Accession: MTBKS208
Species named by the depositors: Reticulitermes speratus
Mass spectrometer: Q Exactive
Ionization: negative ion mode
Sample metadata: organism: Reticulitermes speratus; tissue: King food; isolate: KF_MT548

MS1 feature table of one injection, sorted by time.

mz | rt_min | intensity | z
390.873 | 26.99 | 4.6e4 | -
509.801 | 26.99 | 4.1e4 | -
432.823 | 26.99 | 2.4e4 | -
555.843 | 26.99 | 1.2e4 | -
351.870 | 26.99 | 1.1e4 | -
570.774 | 26.99 | 9.2e3 | -
341.308 | 27.02 | 2.3e4 | 1
513.294 | 27.18 | 1.6e4 | -
515.291 | 27.18 | 1.1e4 | -
505.336 | 27.21 | 2.7e4 | 1
803.203 | 27.21 | 2.1e4 | 1
465.790 | 27.24 | 6.2e4 | -
553.843 | 27.24 | 5.8e4 | -
348.861 | 27.24 | 5.4e4 | -
496.793 | 27.24 | 5.0e4 | -
309.858 | 27.24 | 4.7e4 | -
366.908 | 27.24 | 4.6e4 | -
509.801 | 27.24 | 4.0e4 | -
350.860 | 27.24 | 3.3e4 | -
568.776 | 27.24 | 3.2e4 | -
507.801 | 27.24 | 3.1e4 | -
504.784 | 27.24 | 3.0e4 | -
306.861 | 27.24 | 2.6e4 | -
340.863 | 27.24 | 2.4e4 | -
337.865 | 27.24 | 2.1e4 | -
311.853 | 27.24 | 1.4e4 | -
356.832 | 27.24 | 1.4e4 | -
450.870 | 27.24 | 1.1e4 | -
379.866 | 27.24 | 1.0e4 | -
350.860 | 27.34 | 2.2e4 | -
438.817 | 27.34 | 8.8e3 | -
418.848 | 27.34 | 8.7e3 | -
479.333 | 27.38 | 1.0e4 | -
515.310 | 27.41 | 1.4e4 | -
517.307 | 27.41 | 9.3e3 | -
563.132 | 27.41 | 8.9e3 | -
668.774 | 27.44 | 8.7e3 | -
310.932 | 27.46 | 2.4e4 | -
495.349 | 27.49 | 8.0e3 | -
411.387 | 27.52 | 6.6e4 | 1
